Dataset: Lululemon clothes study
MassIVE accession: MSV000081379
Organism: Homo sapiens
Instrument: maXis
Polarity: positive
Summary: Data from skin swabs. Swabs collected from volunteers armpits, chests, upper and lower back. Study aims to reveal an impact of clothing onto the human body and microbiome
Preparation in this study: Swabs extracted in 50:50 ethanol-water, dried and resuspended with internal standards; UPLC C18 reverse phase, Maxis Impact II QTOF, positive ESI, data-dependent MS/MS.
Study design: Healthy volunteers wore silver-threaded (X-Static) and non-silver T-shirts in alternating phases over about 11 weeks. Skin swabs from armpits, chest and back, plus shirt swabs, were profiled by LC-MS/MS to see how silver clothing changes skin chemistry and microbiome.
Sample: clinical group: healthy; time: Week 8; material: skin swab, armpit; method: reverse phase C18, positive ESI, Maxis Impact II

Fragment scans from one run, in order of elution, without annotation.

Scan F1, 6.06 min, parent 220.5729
above 33% of base peak: [161.0959,162.1002]
8-33%: [105.0318,113.0682,131.0033,157.1212,160.9890,163.0804,175.1165,178.9999,197.0141,202.1314,215.0242]

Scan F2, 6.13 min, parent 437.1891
above 33% of base peak: [375.2381,437.1879]
8-33%: [113.0464,123.0823,155.1447,189.0204,225.1555,243.1581,269.1104,269.1787,287.0173,287.1922,295.2196,320.1918,330.2112,331.2134,341.2624,384.1715,401.1643,419.1765,421.1858,421.2210]

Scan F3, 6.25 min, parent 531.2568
above 33% of base peak: [451.3627,531.2578]
8-33%: [117.0891,175.1332,452.3671]
below 8%: [95.0860,111.0836,133.0872,183.1335,237.2176,239.0874,265.0970,265.1651,301.1891,363.1543,369.2097,413.2544,434.7525,450.3153,452.2360,453.3733,529.3165]

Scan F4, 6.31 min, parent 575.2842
above 33% of base peak: [575.2846]
8-33%: [455.3357,495.3943,573.3405]
below 8%: [131.0668,133.0883,177.1122,185.0797,193.0864,239.0905,243.1330,249.1429,318.2072,327.1775,456.3323,464.3065,472.3354,495.3421,496.3940,515.4047,572.8912,573.7066]

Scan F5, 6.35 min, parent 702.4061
above 33% of base peak: [605.4229,606.4272]
below 8%: [145.1272,189.0454,233.0707,587.4094,607.4289,622.3946,667.3186,685.3847]

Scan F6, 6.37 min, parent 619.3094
above 33% of base peak: [619.3099]
8-33%: [499.3586]
below 8%: [93.0677,95.0726,133.0845,134.0864,177.1124,225.2512,249.1802,265.1039,309.1326,319.2321,327.1425,383.2862,403.2081,500.3668,539.4052,540.0208,540.4272,617.3577,617.4119,617.7515]

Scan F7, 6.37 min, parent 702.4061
above 33% of base peak: [605.4238]
8-33%: [606.4243,607.4344]
below 8%: [277.0961,587.4175,621.3840,622.3948,699.5470]

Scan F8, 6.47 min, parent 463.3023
above 33% of base peak: [463.3022]
8-33%: [85.1001,109.1050,154.1195,177.1044,189.0423,244.1322,266.2076,285.2368,301.1413,395.1787,408.3268,424.2662,425.2882,429.7682,460.1269,460.2038]
below 8%: [87.0456,95.0862,222.9735,284.9832,386.3019]

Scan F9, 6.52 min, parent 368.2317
above 33% of base peak: [368.2326]
8-33%: [87.0437,107.0641,135.1237,139.1207,153.0557,171.0351,174.0854,175.1327,187.0623,191.0546,203.1056,214.0686,232.1310,252.1343,261.1209,268.2737,289.1501,290.1703,307.1435,347.1708,366.2115]

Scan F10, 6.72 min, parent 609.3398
above 33% of base peak: [609.3397]
8-33%: [531.3893]
below 8%: [87.0475,95.0706,125.0655,133.0921,173.1671,231.1778,254.2163,330.2801,419.2603,462.2868,509.3967,532.3384,532.3918,570.4713,575.0276,583.4199,607.0170,607.3227,607.3705,607.4080]

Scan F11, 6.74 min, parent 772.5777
above 33% of base peak: [772.5790]
8-33%: [115.0751,157.1221,215.1627,233.1772]
below 8%: [83.0894,99.0802,101.0956,117.0918,157.1978,158.1263,275.2177,292.2185,331.2486,332.2489,367.2649,377.4095,445.2355,477.2331,735.4816,755.5480,756.5457]

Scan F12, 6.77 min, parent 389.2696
above 33% of base peak: [81.0347,99.0763,117.0916,157.1209,175.1314,177.1151,215.1607,233.1742]
8-33%: [85.0616,101.1004,115.0520,115.0781,158.1207,161.0262,291.1839,291.2163,292.2232,306.1350,313.1963,349.2701,367.2463,372.1936]

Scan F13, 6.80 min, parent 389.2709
above 33% of base peak: [81.0307,99.0783,115.0737,117.0909,118.0957,157.1222,175.1303,215.1738,233.1827]
8-33%: [87.0475,97.0636,176.1465,177.1199,193.1333,233.1534,291.2165,295.1875,331.2465,362.1959,371.2507,372.2641,387.2387]

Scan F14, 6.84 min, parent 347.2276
above 33% of base peak: [203.1123,347.2267]
8-33%: [153.0704,173.0506,174.0897,175.0878,189.0503,194.1054,204.1170,231.0901,232.1319,247.0905,249.0999,261.1593,272.1306,287.1148,289.1366,290.1436,302.0124,307.1447]
below 8%: [305.1282,318.2007]

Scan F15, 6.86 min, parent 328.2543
above 33% of base peak: [117.0925,175.1327,233.1740]
8-33%: [95.0591,115.1107,118.0924,143.1071,159.1141,173.1307,175.1068,251.1884,263.1948,267.0959,303.1808,313.2689,326.3439]
below 8%: [151.1183,219.1926]

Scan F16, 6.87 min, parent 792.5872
above 33% of base peak: [115.1122,117.0913,173.1532,175.1338,231.1962,233.1751]
8-33%: [101.0955,115.0758,159.1374,174.1563,176.1354,231.1602,291.2160,309.2265,349.2596,407.3020,465.3467,466.3490,581.4340,774.5563,790.5916]
below 8%: [118.0971]

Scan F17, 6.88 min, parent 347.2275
above 33% of base peak: [347.2278]
8-33%: [151.0958,173.0476,176.0912,203.1118,213.0826,249.1029,289.1326]
below 8%: [154.0729,173.0993,174.0518,174.0890,191.0572,201.1610,202.9614,229.0787,231.0912,232.1314,233.1446,286.0270,307.1480,319.1708]

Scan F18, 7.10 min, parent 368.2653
above 33% of base peak: [81.0303,115.1127,117.0881,173.1494,175.1329,176.1402,233.1649]
8-33%: [116.1074,117.0448,130.9980,136.1093,139.0760,225.0956,231.1942,251.1833,278.0962,311.1964,311.3026,312.2186,325.3365,349.2598,368.2693]

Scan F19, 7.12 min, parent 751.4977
above 33% of base peak: [751.4944]
8-33%: [386.2319]
below 8%: [144.1016,170.1063,189.0117,247.0371,247.1216,271.1424,284.2702,323.2774,376.7554,385.2412,385.7418,413.3288,437.3555,470.3359,494.2748,509.2316,541.2467,544.4091,597.3367,749.4313]

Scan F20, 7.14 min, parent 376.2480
above 33% of base peak: [376.2483]
8-33%: [173.0488,203.1089,231.0907,260.1609,307.1393,347.1682]
below 8%: [81.0310,91.0555,117.0921,174.0851,174.1718,186.1316,191.0625,204.1225,223.0771,232.1336,261.1519,290.6823,321.1626,347.7351,363.2036]

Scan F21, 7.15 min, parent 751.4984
above 33% of base peak: [751.4922]
8-33%: [125.1097,428.2865,521.8380,731.5109,749.5101]
below 8%: [197.1022,232.9185,379.1287,385.7337,387.1744,403.2751,413.3716,417.1782,425.3160,493.2793,505.2624,509.2273,509.3621,603.4097,621.3973,745.8975]

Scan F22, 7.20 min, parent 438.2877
above 33% of base peak: [175.1341,438.2869]
8-33%: [89.0600,99.0988,101.0952,111.1174,115.0823,117.0887,133.0875,139.0503,161.0969,233.1764,254.1433,285.3329,290.2587,319.1949,330.1860,378.2189,398.1892,419.3541,435.7755,436.1913]

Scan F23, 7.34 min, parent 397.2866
above 33% of base peak: [115.1121,117.0916,173.1543,175.1327,233.1743]
8-33%: [81.0332,115.0763,116.1148,118.0932,173.1321,174.1592,176.1383,231.1965,234.1746,291.2169,309.2314,349.2635]
below 8%: [99.0832,235.1797,308.2571,367.2736,371.2369]

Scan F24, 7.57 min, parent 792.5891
above 33% of base peak: [115.1122,117.0911,173.1534,175.1331]
8-33%: [101.0962,115.0759,231.1968,233.1756,234.1798,291.2183,349.2566]
below 8%: [99.0799,116.1157,118.0938,157.1243,159.1370,174.1570,176.1354,192.1715,232.2023,249.2028,407.2994]

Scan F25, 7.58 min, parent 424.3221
above 33% of base peak: [115.1120,117.0914,173.1532,175.1329,233.1758]
8-33%: [115.0755,231.1951,291.2156]
below 8%: [81.0322,99.0817,101.0959,116.1148,118.0937,135.1031,174.1568,176.1361,193.1430,234.1792,251.1840,309.2265,349.2596,371.2365]

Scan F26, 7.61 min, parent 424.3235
above 33% of base peak: [115.1121,117.0908,173.1534,175.1318,233.1736]
8-33%: [81.0312,101.0964,115.0760,116.1139,176.1348,231.1927,291.2149,349.2566]
below 8%: [77.0610,118.0953,135.1019,157.1222,174.1583,234.1778,309.2290,367.2690,407.2997]

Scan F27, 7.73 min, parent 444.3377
above 33% of base peak: [115.1118,117.0910,175.1322]
8-33%: [173.1528,233.1747,291.2164,349.2572]
below 8%: [101.0942,115.0744,116.1145,118.0927,135.1015,176.1360,231.1906,234.1761,292.2188,309.2235,367.2722,425.3108]

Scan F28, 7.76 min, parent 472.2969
above 33% of base peak: [115.1137,307.1051,472.2958]
8-33%: [89.0619,161.9802,173.1505,175.1328,176.1066,189.0043,191.0152,193.0140,231.1989,235.1124,247.0484,249.0596,251.0567,267.0529,305.1147,309.1050,367.1448,427.1834,470.7899]

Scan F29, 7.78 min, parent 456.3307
above 33% of base peak: [115.1122,117.0910,173.1537,175.1330,233.1745]
8-33%: [81.0315,101.0964,116.1152,118.0948,174.1559,176.1360,231.1957,234.1781,291.2181]
below 8%: [99.0807,115.0756,135.0995,157.1226,185.1330,214.1566,292.2214,349.2572]

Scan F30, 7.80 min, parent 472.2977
above 33% of base peak: [115.1124,423.1918,470.7957,472.2966]
8-33%: [173.1511,174.1621,186.0070,191.0005,191.0200,204.9977,206.0365,247.0512,250.0723,267.0692,307.1039,308.1171,312.2311,319.1877,365.1462,368.1587,424.1891,425.1750]

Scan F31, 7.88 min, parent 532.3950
above 33% of base peak: [99.0807,117.0913,157.1230,175.1330]
8-33%: [81.0314,101.0971,115.0750,158.1262,215.1645,233.1759,235.1609,291.2161]
below 8%: [115.1128,173.1520,177.1193,206.1403,234.1790,273.2055,331.2505,349.2607,371.2404,429.2844]

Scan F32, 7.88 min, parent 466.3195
above 33% of base peak: [466.3199]
8-33%: [115.1114,173.1551,231.1992]
below 8%: [115.1320,157.1008,194.1004,197.1280,201.1608,215.0170,239.1485,269.2350,272.7066,291.1996,313.1966,332.2232,387.2580,407.3259,426.8261,447.0012,449.2524,463.8043]

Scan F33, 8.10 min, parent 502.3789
above 33% of base peak: [115.1119,117.0910,173.1533,175.1334]
8-33%: [101.0965,115.0748,176.1364,233.1742]
below 8%: [99.0802,116.1143,118.0961,135.1016,157.1223,173.1202,174.1566,231.1982,234.1817,291.2108,309.2275,349.2569,407.2990,465.3438]

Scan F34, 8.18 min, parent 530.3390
above 33% of base peak: [115.1118,117.0935,173.1543,174.1649,247.0502,248.0437,249.0637,365.1488,530.3403]
8-33%: [160.9934,174.0725,191.0181,209.0117,233.1807,302.0892,308.0789,333.1675,349.2120,423.2007,463.2197,465.2134,528.8254]

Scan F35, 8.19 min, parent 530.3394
above 33% of base peak: [115.1108,209.0293,247.0473,530.3385]
8-33%: [115.0770,117.0939,150.9909,175.1327,187.9707,189.0069,191.0218,191.1787,231.0552,233.1672,249.0369,249.0703,289.0948,304.1001,308.1069,362.1579,365.1504,423.1835]

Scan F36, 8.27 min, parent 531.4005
above 33% of base peak: [115.1121,117.0913,173.1540,175.1329,233.1754]
8-33%: [101.0968,115.0768,118.0956,176.1363,234.1809,291.2190,309.2299]
below 8%: [99.0818,135.1015,159.1397,174.1566,231.1984,349.2547,350.2624,367.2661,408.3117,465.3432]

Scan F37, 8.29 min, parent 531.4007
above 33% of base peak: [115.1128,117.0922,173.1547,175.1342]
8-33%: [101.0971,115.0761,233.1768,291.2184]
below 8%: [99.0824,116.1149,118.0950,135.1029,157.1217,159.1387,174.1555,176.1373,231.1958,234.1787,349.2610]

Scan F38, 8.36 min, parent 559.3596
above 33% of base peak: [115.1138,117.0911,173.1528,175.1331,233.1746,247.0454,309.1053,423.1819,559.3668]
8-33%: [116.1145,118.0948,187.1260,195.0011,209.0315,234.1814,249.0591,261.1384,262.1950,299.7275,305.2450,307.1070,405.1839]

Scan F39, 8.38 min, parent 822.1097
above 33% of base peak: [115.1126,117.0919,173.1547,175.1342,233.1760]
8-33%: [101.0964,115.0777,118.0959,174.1562,231.1966,232.1993,291.2191,349.2586,407.3011,465.3419]
below 8%: [99.0811,116.1160,176.1380,292.2208,425.3104,639.4683,697.5251]

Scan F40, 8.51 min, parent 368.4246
above 33% of base peak: [368.4243]
8-33%: [268.2953,366.3892]

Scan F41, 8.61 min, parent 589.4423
above 33% of base peak: [115.1129,117.0916,173.1554,175.1337,233.1747]
8-33%: [101.0966,115.0756,118.0964,174.1581,231.1981,291.2187,407.3004]
below 8%: [99.0793,157.1207,176.1369,231.1588,234.1772,292.2238,309.2299,349.2579,367.2722,425.3116]

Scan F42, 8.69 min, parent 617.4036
above 33% of base peak: [617.4057]
8-33%: [115.1112,117.0879,159.1394,174.1411,175.1409,189.0237,191.0222,194.0202,207.0159,209.0286,231.1965,232.1847,233.1786,249.0575,305.0973,349.2611,365.1397,365.1853,366.0307,367.2700,496.2407]

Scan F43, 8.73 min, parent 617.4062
above 33% of base peak: [115.0759,115.1130,117.0902,173.1548,209.0332,233.1775,249.0570,289.1002,307.1066,319.1779,363.1273,617.4007]
8-33%: [99.0802,145.0817,150.9936,174.1411,192.9924,235.1192,247.0461,251.1589,426.1974,523.3864]

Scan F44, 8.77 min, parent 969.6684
above 33% of base peak: [967.6906]
8-33%: [175.1306,233.1871,245.1544,296.9372,310.3101,347.2430,400.3987,415.4451,422.3578,434.6547,503.3238,561.4426,577.5101,720.5890,860.4670,887.0800,938.6093,966.6802,966.7236,967.9190,969.6775]

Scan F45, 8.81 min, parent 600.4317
above 33% of base peak: [115.1115,117.0936,118.0982,173.1533,174.1579,175.1331,231.1954,233.1757]
8-33%: [81.0296,97.0951,157.1259,175.1016,234.1845,243.1815,272.1941,291.1625,291.2105,347.2593,349.2668,367.2699,407.3058,423.3283]

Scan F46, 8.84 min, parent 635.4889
above 33% of base peak: [115.1114,173.1526]
8-33%: [99.0812,101.0950,117.0909,174.1608,186.1134,214.1577,231.1949,233.1763,273.1971,291.2303,349.2646,563.3759]
below 8%: [159.1368,172.9028,175.1323,301.2145,307.2601,409.3101,429.2672,485.3159]

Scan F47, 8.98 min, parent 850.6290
above 33% of base peak: [115.1126,117.0913,173.1534,175.1327,231.1964,233.1738]
8-33%: [101.0959,115.0747,118.0956,157.1240,174.1555,234.1793,249.2046,289.2401,291.2173,292.2194,349.2572,465.3441]
below 8%: [176.1352,189.1494,204.1518,407.3060]

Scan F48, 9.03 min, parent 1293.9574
above 33% of base peak: [173.1528]
8-33%: [115.1126,117.0891,174.1542,175.1335,231.1968,249.2079,289.2371,307.2471,405.3208,1293.9521]
below 8%: [176.1386,215.1689,233.1765,234.1847,247.1912,291.2105,347.2788,365.2934,423.3291,481.3618,599.4355]

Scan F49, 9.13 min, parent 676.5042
above 33% of base peak: [115.1120,117.0916,173.1545,175.1329,233.1740]
8-33%: [101.0977,115.0745,174.1563,231.1963,291.2155,349.2590]
below 8%: [116.1161,118.0944,157.1195,159.1382,176.1369,232.1976,234.1778,251.1871,292.2200,407.2972,639.4655]

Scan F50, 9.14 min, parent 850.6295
above 33% of base peak: [115.1114,117.0909,173.1543,175.1329,231.1954,233.1749]
8-33%: [99.0781,101.0967,115.0754,118.0967,174.1561,231.1635,249.2062,291.2180,349.2584,407.2997,465.3387]
below 8%: [159.1385,173.1168,176.1368,232.1946,292.2185]

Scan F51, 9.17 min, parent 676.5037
above 33% of base peak: [115.1118,117.0910,173.1531,175.1334,233.1759]
8-33%: [101.0970,115.0757,135.1006,174.1561,231.1969,232.1989,291.2189]
below 8%: [99.0777,157.1228,176.1365,234.1778,251.1855,349.2610,407.2976,425.3034,465.3402,523.3890]

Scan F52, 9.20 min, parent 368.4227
above 33% of base peak: [368.4207]
below 8%: [85.5675]

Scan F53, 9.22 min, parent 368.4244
above 33% of base peak: [368.4230]
8-33%: [365.7177]

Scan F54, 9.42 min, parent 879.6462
above 33% of base peak: [115.1111,117.0899,173.1543,175.1310,231.1944,233.1756]
8-33%: [115.0792,135.1015,173.0125,174.1571,176.1331,191.1731,249.2033,290.2417,291.2160,309.2314,347.2830,349.2520,349.2998,367.2637,407.2995,483.3564]

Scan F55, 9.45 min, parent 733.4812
above 33% of base peak: [115.1112,117.0926,175.1320,232.1992,233.1721,729.5103,730.0142,733.4911]
8-33%: [173.1303,173.1534,176.1463,234.1698,249.1990,291.2179,349.2586,365.2985,465.3593,523.3824,729.0442,730.5217,730.8016,731.0059]

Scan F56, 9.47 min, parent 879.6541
above 33% of base peak: [115.1114,117.0906,173.1535,175.1317,231.1944,233.1738]
8-33%: [101.0967,115.0751,116.1138,174.1568,176.1375,232.1974,291.2178,307.2115,349.2607,367.2656,465.3431]
below 8%: [159.1393,234.1729,251.1842,309.2327,408.3124]

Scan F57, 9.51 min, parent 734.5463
above 33% of base peak: [115.1118,117.0907,173.1529,175.1330,233.1750]
8-33%: [101.0965,115.0753,116.0795,116.1001,116.1150,118.0969,157.1213,159.1397,174.1571,176.1385,231.1622,231.1911,234.1774,289.2329,291.2155,349.2541,465.3427]

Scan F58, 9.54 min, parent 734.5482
above 33% of base peak: [115.1122,117.0909,173.1524,175.1322]
8-33%: [101.0971,115.0738,115.1438,118.0965,173.1110,174.1581,175.1037,191.1620,203.1652,231.1944,232.2022,233.1736,234.1739,235.1673,249.2177,291.2176,349.2600,350.2591]

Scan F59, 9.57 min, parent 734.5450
above 33% of base peak: [115.1121,117.0913,173.1183,173.1547,175.1323,233.1733]
8-33%: [87.0437,101.0932,115.0740,118.0997,157.1204,203.1566,226.7420,231.1950,234.1751,289.2415,291.2164,292.2399,331.2479,367.2643,407.2912,581.4417]

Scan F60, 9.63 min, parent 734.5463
above 33% of base peak: [115.0768,115.1124,117.0917,173.1530,175.1327,233.1738]
8-33%: [101.0966,116.1158,159.1367,173.1151,174.1568,176.1365,177.1413,231.1925,231.2169,234.1790,291.2149,292.2169,293.2301,349.2597,407.3009,408.3010]

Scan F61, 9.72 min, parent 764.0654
above 33% of base peak: [101.0951,115.1118,117.0905,173.1540,175.1322,233.1755]
8-33%: [88.0442,115.0776,157.1212,176.1804,193.1300,231.1538,231.1950,232.1950,234.1772,291.2148,293.2161,349.2580,407.3015,466.3410,524.3846,657.4865]

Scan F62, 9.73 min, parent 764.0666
above 33% of base peak: [115.1130,117.0910,173.1528,175.1319,233.1747]
8-33%: [101.0984,116.1127,157.1178,173.1298,174.1553,175.1544,231.1950,232.2018,233.1041,251.1863,291.2141,349.2571,465.3176,599.4326,715.5273]
below 8%: [115.0757,116.0773]

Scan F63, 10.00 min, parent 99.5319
above 33% of base peak: [74.9380,82.0201,88.0051,88.0228,97.0289]
8-33%: [87.0028]
